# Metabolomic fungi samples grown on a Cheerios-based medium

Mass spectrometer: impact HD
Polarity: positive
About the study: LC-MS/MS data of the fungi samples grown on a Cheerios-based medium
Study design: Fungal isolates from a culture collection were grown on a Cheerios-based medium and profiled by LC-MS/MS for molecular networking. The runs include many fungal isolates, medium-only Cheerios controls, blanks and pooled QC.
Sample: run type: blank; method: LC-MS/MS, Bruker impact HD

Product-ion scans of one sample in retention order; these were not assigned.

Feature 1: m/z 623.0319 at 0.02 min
125.9930 43
247.9312 57
269.9379 42
287.9510 52
289.9396 119
331.9551 128
351.9624 65
353.9586 47
373.9667 41
393.9711 152
395.9693 42
413.9783 113
415.9712 127
455.9921 100
457.9788 55
475.9871 150
477.9909 351
519.9985 41
540.0045 859
541.0064 135
558.0149 216
623.0344 999

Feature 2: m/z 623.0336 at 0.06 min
269.9348 49
289.9441 37
351.9599 63
393.9718 130
413.9781 115
415.9714 88
455.9865 108
475.9914 160
477.9877 314
478.9863 41
540.0054 752
541.0063 69
558.0154 219
623.0321 999

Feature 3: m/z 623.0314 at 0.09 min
267.9417 44
269.9385 40
290.9313 39
292.9280 41
311.9476 61
331.9529 135
351.9599 41
352.9437 38
391.9780 48
393.9734 209
413.9772 102
415.9712 144
416.9526 39
455.9840 131
457.9821 63
475.9903 167
477.9901 377
478.9816 44
540.0071 748
541.0063 89
558.0144 205
623.0319 999

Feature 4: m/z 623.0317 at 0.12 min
168.0015 41
311.9480 41
331.9595 101
351.9603 42
391.9786 36
393.9731 116
395.9727 38
413.9771 65
415.9743 81
416.9605 37
455.9889 128
475.9906 99
477.9898 244
478.9721 38
540.0079 906
541.0131 136
558.0168 259
559.0191 35
623.0325 999

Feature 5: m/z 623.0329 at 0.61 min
269.9443 47
289.9493 61
291.9378 44
331.9628 54
351.9634 66
353.9602 50
393.9741 141
413.9814 104
415.9751 120
455.9902 159
457.9786 38
475.9946 161
477.9916 329
478.9934 38
540.0060 765
541.0151 77
558.0162 271
623.0319 999

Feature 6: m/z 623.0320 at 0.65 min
289.9461 56
290.9295 40
291.9390 50
331.9540 86
351.9605 74
393.9684 183
413.9734 97
415.9698 127
455.9859 150
475.9923 182
477.9894 335
478.9908 77
540.0067 862
541.0044 95
558.0197 322
623.0322 999

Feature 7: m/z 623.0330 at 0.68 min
125.9913 40
331.9564 65
333.9532 42
351.9595 85
393.9688 142
396.9529 39
413.9773 102
415.9730 124
416.9589 46
455.9859 157
457.9882 38
475.9973 173
477.9883 323
494.0031 54
540.0070 789
541.0105 70
558.0148 296
559.0188 59
623.0330 999

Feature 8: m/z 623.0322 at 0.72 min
125.9931 35
204.9737 40
287.9437 41
289.9455 36
329.9563 41
331.9496 52
333.9486 39
351.9606 96
353.9564 39
354.9427 38
393.9702 171
413.9790 121
415.9735 166
455.9868 101
457.9847 46
475.9959 192
477.9908 225
540.0067 728
541.0083 80
558.0139 232
559.0256 45
623.0311 999

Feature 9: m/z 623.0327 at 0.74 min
125.9915 37
289.9432 37
309.9524 47
331.9510 92
351.9600 43
393.9738 230
395.9722 37
413.9749 126
415.9731 130
455.9837 161
457.9814 58
475.9944 237
477.9882 388
478.9970 37
494.0123 45
540.0077 954
541.0076 109
558.0188 200
559.0190 41
623.0317 999

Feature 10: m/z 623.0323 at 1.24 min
287.9485 73
291.9391 53
292.9197 43
331.9529 122
337.1070 48
349.9641 74
351.9635 96
353.9526 49
354.9418 44
393.9705 176
395.9615 46
413.9753 104
415.9728 115
455.9864 216
457.9843 72
475.9948 149
477.9885 462
540.0042 865
541.0080 84
558.0167 285
559.0125 53
623.0306 999

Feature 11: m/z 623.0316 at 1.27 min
288.9302 36
289.9400 54
291.9378 57
331.9597 119
351.9572 82
352.9511 43
393.9718 144
395.9620 66
413.9767 109
415.9733 100
455.9880 129
457.9879 43
475.9941 146
477.0024 40
477.9908 278
478.9907 49
540.0074 834
541.0103 62
558.0154 272
623.0325 999

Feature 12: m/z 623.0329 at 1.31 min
289.9409 41
290.9261 49
291.9453 36
311.9525 43
329.9607 52
331.9573 99
351.9610 103
353.9558 48
393.9728 164
413.9799 95
415.9708 135
455.9867 191
457.9825 50
475.9933 170
477.9924 262
478.9885 57
540.0079 802
541.0090 84
558.0173 274
623.0309 999

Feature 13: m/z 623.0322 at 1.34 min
168.0046 45
311.9550 47
329.9581 72
331.9597 54
351.9617 104
352.9494 44
393.9708 202
413.9808 64
415.9736 134
455.9879 173
457.9865 47
475.9962 193
477.9901 264
478.9922 50
540.0063 962
541.0053 84
558.0167 332
623.0340 999

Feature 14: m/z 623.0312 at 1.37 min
269.9361 42
289.9403 41
311.9567 37
331.9546 120
333.9515 40
351.9567 78
353.9583 61
393.9668 121
413.9789 128
415.9734 159
455.9865 175
457.9789 46
475.9923 175
477.0036 50
477.9902 353
478.9877 67
494.0097 41
540.0059 811
541.0153 75
558.0197 324
623.0331 999

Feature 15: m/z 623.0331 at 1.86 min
168.0022 35
289.9452 50
291.9352 48
329.9591 52
331.9555 113
351.9595 57
353.9548 34
393.9711 142
395.9651 45
413.9768 190
415.9724 87
455.9890 134
475.9913 123
477.9874 217
496.0016 41
540.0049 708
541.0108 96
558.0136 265
623.0317 999

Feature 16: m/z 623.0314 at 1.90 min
274.9321 40
289.9425 77
291.9438 45
292.9243 41
309.9547 51
331.9545 78
351.9607 78
353.9566 45
393.9683 185
413.9770 126
415.9740 124
455.9893 211
475.9950 232
477.9874 429
540.0057 999
541.0103 127
542.0208 49
558.0137 200
623.0327 991

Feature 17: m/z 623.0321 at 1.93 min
125.9918 42
269.9352 36
269.9998 38
274.9267 35
289.9395 46
291.9379 39
331.9528 84
333.9465 39
351.9586 80
353.9559 51
393.9688 119
413.9817 104
415.9745 120
455.9896 150
457.9858 62
475.9928 144
477.9881 259
478.9920 39
540.0065 702
541.0099 56
558.0179 272
623.0327 999

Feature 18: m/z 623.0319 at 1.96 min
125.9906 74
287.9461 41
329.9593 42
331.9555 57
351.9585 52
393.9698 141
411.9728 54
413.9802 92
415.9722 101
455.9877 84
457.9777 54
475.9922 168
477.9872 311
540.0053 766
541.0074 41
558.0160 243
623.0307 999

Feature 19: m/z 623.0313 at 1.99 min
267.9441 42
290.9294 51
311.9490 47
329.9609 51
331.9517 75
351.9597 80
373.9639 42
393.9707 175
395.9626 66
411.9780 42
413.9802 80
415.9747 57
455.9902 128
457.9809 77
475.9930 158
477.9904 357
478.9911 41
540.0063 923
541.0078 73
558.0154 418
559.0179 43
623.0323 999

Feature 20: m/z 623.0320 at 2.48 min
289.9451 39
331.9523 44
351.9601 89
353.9541 39
373.9699 39
393.9750 117
413.9751 82
415.9751 88
455.9872 182
457.9829 48
475.9952 160
477.9886 210
478.9911 37
540.0064 674
541.0076 56
558.0161 260
623.0339 999

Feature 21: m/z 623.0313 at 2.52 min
289.9410 68
301.0714 37
331.9502 76
351.9605 69
353.9554 62
354.9372 37
393.9722 198
413.9765 86
415.9705 66
455.9884 80
457.9844 56
475.9929 123
477.9910 248
540.0051 760
541.0071 82
558.0164 218
559.0217 43
623.0327 999

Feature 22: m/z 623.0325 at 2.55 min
267.9454 45
289.9442 96
331.9547 125
351.9605 69
353.9544 70
393.9710 189
413.9741 142
415.9757 66
455.9861 178
475.9950 202
477.9892 342
478.9857 48
540.0056 847
541.0096 91
558.0169 300
559.0154 43
623.0323 999

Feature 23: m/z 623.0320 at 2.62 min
267.9392 42
289.9434 39
331.9542 115
351.9592 87
353.9588 45
354.9400 46
393.9715 216
395.9690 50
413.9744 126
415.9704 83
455.9863 169
457.9783 62
475.9929 238
477.9894 331
478.9895 64
540.0056 788
541.0071 131
558.0189 327
623.0322 999

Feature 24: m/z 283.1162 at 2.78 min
65.0395 28
80.0502 41
92.0500 836
93.0551 21
108.0450 999
109.0487 47
110.0625 70
120.0560 45
123.0803 37
130.0172 167
156.0120 838
157.0138 37
219.0439 31

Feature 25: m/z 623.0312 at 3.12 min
204.9774 48
287.9475 62
289.9403 72
291.9390 62
329.9612 52
331.9547 92
333.9464 81
339.1452 47
351.9583 58
353.9572 56
393.9708 267
413.9740 88
415.9731 91
416.9445 51
455.9889 132
475.9923 188
477.9884 292
478.9914 51
540.0054 828
541.0071 67
558.0191 213
623.0311 999

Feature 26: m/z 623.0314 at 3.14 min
269.9347 49
289.9403 43
295.1163 48
323.1476 52
329.9572 50
331.9504 108
333.9548 49
351.9590 51
353.9621 46
393.9698 171
395.9703 48
413.9756 115
415.9689 63
455.9853 233
475.9927 231
477.9877 308
478.9894 42
540.0049 790
541.0100 66
558.0137 285
559.0110 44
623.0322 999

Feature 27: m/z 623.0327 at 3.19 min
181.0863 44
289.9434 70
290.9321 38
323.1487 83
331.9557 105
351.9601 57
353.9540 74
393.9719 185
413.9777 129
415.9761 84
455.9873 122
475.9939 174
477.9901 294
478.9985 42
540.0054 768
541.0115 83
558.0176 295
559.0215 54
623.0317 999

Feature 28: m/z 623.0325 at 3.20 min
247.9356 70
248.9815 36
289.9430 42
290.9322 37
309.9508 36
323.1423 63
329.9574 54
331.9585 79
351.9572 48
373.9572 42
393.9697 206
413.9768 65
415.9698 107
455.9879 127
475.9939 177
476.9929 35
477.9891 285
494.0095 37
540.0067 692
541.0099 109
558.0168 297
623.0314 999

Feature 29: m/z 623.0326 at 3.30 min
209.0800 51
307.1465 47
309.1317 59
323.1442 83
331.9504 107
351.9604 62
353.9580 48
371.9640 47
393.9722 207
395.9763 62
411.9890 52
413.9799 163
415.9718 117
455.9931 143
457.9810 48
475.9950 248
477.9888 445
478.9917 78
540.0075 962
541.0065 124
558.0155 236
623.0327 999

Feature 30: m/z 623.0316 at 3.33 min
204.9750 46
267.1267 54
269.9373 47
270.9867 43
289.9474 90
291.9399 64
323.1474 51
331.9549 76
337.1645 49
351.9594 89
393.9684 131
413.9749 173
415.9719 142
433.9846 51
455.9824 128
457.9831 73
475.9944 198
477.9888 398
540.0062 766
541.0085 99
558.0192 241
623.0306 999

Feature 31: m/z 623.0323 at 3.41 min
291.9417 54
295.1541 46
311.9572 72
323.1476 142
331.9532 63
333.1327 49
351.9659 83
353.9535 49
393.9702 210
395.9707 46
413.9736 98
415.9739 122
455.9883 185
457.9734 54
475.9916 166
477.9935 314
478.9928 48
519.9999 45
540.0054 814
558.0161 197
602.0251 50
623.0331 999

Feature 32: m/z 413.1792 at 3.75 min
95.0496 49
97.0652 45
99.0432 32
111.0795 50
113.0625 58
121.0632 83
121.1006 47
123.0424 49
123.0825 75
125.0982 45
179.0684 41
180.0695 68
190.0877 43
208.0976 999
209.0798 164
223.0966 87
237.1072 36
251.0943 33
267.1237 45
283.1179 57
398.2657 98
411.1972 34

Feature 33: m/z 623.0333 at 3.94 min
123.0428 82
181.1328 135
209.1304 247
211.0979 54
290.9301 111
311.1434 83
322.2129 152
323.1491 62
331.9554 91
353.9494 63
391.9769 67
393.2497 100
393.9710 169
413.9788 90
415.9736 61
455.9867 123
475.9929 179
477.9885 214
540.0057 883
541.0092 61
558.0173 245
623.0335 999

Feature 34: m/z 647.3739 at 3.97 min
123.0397 91
137.0577 128
163.0716 117
178.0976 79
179.1069 103
181.0828 110
195.1025 90
197.0789 87
207.0986 117
209.0782 89
211.0948 116
237.1100 149
251.1216 79
255.1223 116
295.1483 81
325.1617 76
329.1607 148
341.1515 87
343.1197 74
603.3491 139
645.3582 83
647.3734 999

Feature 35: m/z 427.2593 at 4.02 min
69.0708 11
121.0630 14
123.0430 18
123.0821 19
139.0779 14
163.0390 18
177.0664 150
178.0733 92
179.0786 30
189.0671 12
197.0782 11
215.0814 26
217.0956 16
229.1017 21
237.1115 16
367.2392 526
368.2397 111
369.2480 19
427.2599 999

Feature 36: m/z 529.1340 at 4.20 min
123.0411 87
125.0604 49
135.0526 47
137.0588 94
151.0400 270
153.0549 198
154.0623 93
165.0546 78
166.0257 48
167.0353 72
179.0703 36
181.0503 999
182.0546 121
199.0594 41
209.0809 42
237.1077 36
255.0669 133
256.0732 48
267.1216 42
287.0963 90
299.0558 147
331.0857 46

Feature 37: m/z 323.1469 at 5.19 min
93.0725 21
95.0838 26
111.0435 25
121.1031 39
123.0791 41
132.0459 20
137.0970 28
148.0781 54
176.1077 326
265.1057 24
281.1653 999
282.1679 111
296.1888 128
297.1926 32
323.1493 36

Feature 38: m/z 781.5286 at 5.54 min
123.0417 312
137.0592 244
179.1006 75
184.0745 896
195.0965 80
197.0777 143
235.1270 108
237.1101 134
253.1042 92
253.1422 78
255.1207 107
267.1210 107
279.1208 112
341.1622 72
351.1808 81
367.1714 87
385.1835 74
419.3108 84
423.2016 72
523.2935 108
778.4211 80
781.5312 999

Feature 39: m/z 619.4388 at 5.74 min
123.0409 22
123.0827 10
179.1031 12
181.0835 18
197.0784 11
209.0798 18
211.0969 11
255.1263 12
269.1408 12
279.1203 10
305.1721 11
329.1610 11
351.9645 12
393.1879 11
393.9679 23
455.9839 11
457.9844 13
475.9953 28
477.9876 31
540.0049 70
558.0132 26
619.4382 999

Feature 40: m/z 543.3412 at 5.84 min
109.0654 53
123.0438 84
123.0819 40
179.1074 51
181.0835 69
193.0847 61
195.1013 72
197.0763 35
209.0813 76
223.0890 56
225.0694 36
267.1235 57
279.1180 40
279.1613 52
281.1346 43
283.1170 39
295.1517 57
407.2405 876
408.2425 171
409.2468 35
487.2772 95
543.3398 999

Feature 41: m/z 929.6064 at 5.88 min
474.2837 257
475.2859 86
476.2984 999
477.3020 278
478.3052 41

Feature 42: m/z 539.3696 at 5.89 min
123.0427 89
137.0592 75
137.0954 43
138.0648 46
153.0511 50
179.1052 66
181.0828 65
193.0840 58
223.0974 48
235.1280 62
237.1090 106
251.1246 43
253.1415 61
279.1236 66
293.1365 57
295.1531 69
317.1534 54
321.1815 355
322.1818 62
351.1840 69
395.2540 105
407.2415 999

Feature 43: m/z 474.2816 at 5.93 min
97.0662 158
123.0440 212
123.0793 115
127.0748 107
177.0925 120
181.0838 125
193.0844 115
195.1006 90
197.0808 140
207.1051 90
209.0784 201
237.1126 139
255.1202 176
267.1205 159
277.1328 92
341.1698 84
385.1832 87
387.3241 87
415.3245 96
420.2312 129
429.3094 93
474.2835 999

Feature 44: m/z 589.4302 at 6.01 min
99.0464 32
123.0428 75
123.0799 41
137.0581 95
138.0683 33
139.0769 30
181.0856 89
183.0634 32
197.0810 55
211.0910 41
223.0959 31
237.1102 49
248.0960 40
255.1223 61
266.1764 42
322.1626 48
329.1559 84
407.2423 72
501.2961 129
587.2991 32
587.4290 56
589.4295 999

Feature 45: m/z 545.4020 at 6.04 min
97.0644 39
123.0425 140
123.0799 53
137.0583 66
179.0672 32
181.0850 92
195.1008 39
197.0799 47
209.0791 99
237.1083 56
251.1059 36
267.1241 59
277.1045 31
283.1186 35
295.1528 44
297.1245 58
323.1869 49
341.1571 38
487.3362 40
543.2700 34
543.4066 49
545.4017 999

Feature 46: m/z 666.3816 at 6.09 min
121.0617 47
123.0426 70
137.0595 65
151.0721 92
152.0812 53
166.0964 51
181.0839 53
193.0862 58
195.1010 71
207.1011 50
209.0775 59
237.1112 65
266.1488 101
279.1210 52
295.1523 302
309.1693 149
407.2412 999
408.2437 183
409.2459 47
423.2375 88
567.3160 60
663.4620 68

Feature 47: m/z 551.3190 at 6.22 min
123.0422 158
123.0799 94
137.0585 180
137.0980 87
165.0507 80
179.1037 100
195.1001 92
197.0798 80
209.0816 153
235.0977 104
237.1095 158
251.1312 78
253.1072 111
255.1214 77
263.1288 72
279.1192 85
293.1346 108
293.1748 91
295.1159 110
309.1653 85
549.3444 117
551.3189 999

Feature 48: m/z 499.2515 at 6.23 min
97.0645 376
111.0807 380
121.0626 443
123.0429 999
123.0813 568
137.0574 512
163.0736 427
177.0908 587
179.0716 455
181.0831 785
183.0681 386
195.0997 587
209.0780 421
223.0947 368
235.1325 370
237.1096 896
253.1011 394
255.1225 441
267.1196 402
295.1519 447
309.1670 601
497.2721 615

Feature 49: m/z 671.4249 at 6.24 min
123.0432 41
151.0730 16
179.1045 17
181.0851 20
209.0785 23
237.1104 28
255.1210 21
279.1574 15
295.1525 21
311.1486 17
329.1570 18
341.1586 18
360.2154 355
361.2176 87
367.1762 18
369.1856 16
407.2417 382
408.2449 70
409.2495 15
450.2668 16
615.3613 35
671.4237 999

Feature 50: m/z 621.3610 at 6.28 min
123.0423 10
197.0802 6
209.0795 7
211.0960 6
223.0945 6
237.1107 6
293.1400 7
415.9714 6
455.9880 7
477.9885 16
519.2968 40
520.2973 18
521.3081 65
522.3103 21
540.0056 29
558.0175 14
565.2980 21
566.3022 7
618.3636 10
619.3651 9
619.4434 18
621.3613 999

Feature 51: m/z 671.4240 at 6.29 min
123.0427 61
137.0588 30
151.0752 36
181.0862 36
209.0814 33
237.1116 30
279.1597 33
313.1675 30
360.2148 791
361.2182 180
362.2231 32
369.1839 35
375.1926 34
376.1963 51
407.2416 812
408.2433 168
443.2065 50
449.2635 43
450.2695 84
451.2750 29
604.3875 36
671.4245 999

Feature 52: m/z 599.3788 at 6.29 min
123.0426 155
169.0500 260
204.1416 178
230.1183 555
232.1339 846
247.0983 213
248.1284 293
257.0819 249
275.0924 168
276.1241 794
285.0782 173
294.1310 393
304.1179 478
322.1301 999
323.1350 198
331.1548 692
332.1574 174
349.1667 167
378.1924 225
546.3057 263
548.3226 593
596.3760 213

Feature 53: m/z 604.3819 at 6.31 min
474.2453 10
492.2567 8
546.3047 21
547.3033 7
548.3190 97
549.3232 31
602.3673 169
604.3821 999

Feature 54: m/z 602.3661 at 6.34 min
123.0437 22
123.0807 16
137.0573 21
151.0747 13
181.0867 24
209.0804 26
223.0957 16
223.1154 16
237.0924 30
251.1106 30
279.1004 22
279.1574 28
329.1580 22
353.1770 45
428.2425 14
472.2306 16
490.2480 24
502.3126 24
546.3029 111
547.3104 53
548.3162 49
602.3670 999

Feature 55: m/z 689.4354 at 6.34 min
123.0421 27
137.0583 20
181.0841 16
195.0994 27
197.0798 27
209.0778 16
211.0927 15
223.0950 21
255.1217 16
307.0981 17
324.1240 13
329.1580 17
341.1578 14
353.1762 24
381.1768 26
385.1867 16
387.1942 17
517.3270 41
518.3258 14
633.3730 75
634.3795 17
689.4350 999

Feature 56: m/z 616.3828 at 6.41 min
123.0421 39
179.0687 20
181.0846 45
197.0798 28
237.1106 35
246.1506 21
253.1058 21
255.1205 36
279.1588 21
295.0987 23
318.1361 26
329.1572 46
336.1447 30
341.1618 20
369.1741 24
486.2477 20
488.2661 24
560.3181 80
561.3274 47
562.3349 228
563.3388 73
616.3825 999

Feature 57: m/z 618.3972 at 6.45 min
121.0622 174
123.0429 312
137.0587 260
181.0845 197
195.0992 189
197.0807 225
209.0798 189
211.0942 163
237.1132 224
255.1207 279
295.1524 165
311.1472 220
313.1594 271
329.1586 307
413.9713 162
477.9857 173
540.0044 505
558.0109 224
560.3208 180
615.4549 305
616.3855 998
618.3976 999

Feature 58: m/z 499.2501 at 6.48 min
123.0414 999
139.0746 211
163.0751 177
179.0695 233
181.0840 499
193.0827 263
195.1001 302
209.0788 271
223.0955 192
235.1339 207
237.1106 427
239.1262 181
251.1281 200
253.1032 174
255.1225 316
267.1226 202
293.1346 223
295.1491 215
309.1708 181
367.1765 212
369.1901 220
497.2667 206

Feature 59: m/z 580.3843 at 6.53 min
181.0838 46
200.1074 47
202.1233 89
228.1011 79
246.1125 90
274.1078 46
295.1488 50
302.1751 251
303.1802 60
320.1895 58
330.1697 133
348.1815 145
362.2344 161
376.2503 77
404.2444 333
405.2492 71
422.2557 65
478.3178 211
479.3211 81
524.3224 101
525.3273 53
580.3846 999

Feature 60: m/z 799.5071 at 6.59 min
91.0403 12
123.0424 17
137.0593 13
151.0740 38
181.0862 13
184.0745 91
219.1240 22
266.1484 24
279.1574 119
280.1604 24
360.2168 32
407.2411 310
408.2449 73
488.2987 252
489.3015 68
490.3043 15
663.4091 147
664.4106 60
665.4156 17
743.4409 14
797.4916 14
799.5073 999

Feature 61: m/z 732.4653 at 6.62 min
602.3325 6
676.4030 54
677.4071 21
730.4495 73
732.4653 999

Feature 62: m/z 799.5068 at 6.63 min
123.0415 68
137.0594 55
184.0732 293
209.0813 39
237.1113 54
253.1022 39
255.1202 38
295.1524 47
407.2414 350
408.2455 81
429.2025 43
488.2993 322
489.3040 84
503.2748 41
504.2832 44
577.3438 55
578.3516 77
663.4069 107
664.4061 58
732.4670 71
733.4675 52
799.5077 999

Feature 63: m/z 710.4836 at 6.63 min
256.1342 162
260.1282 136
284.1284 761
285.1318 153
286.1446 466
302.1392 693
304.1544 220
312.1236 289
314.1396 187
330.1340 999
331.1371 203
332.1498 216
348.1443 661
349.1472 132
358.1294 261
358.2030 192
376.1396 895
377.1430 199
386.1966 417
394.1500 332
404.2071 247
450.2125 164
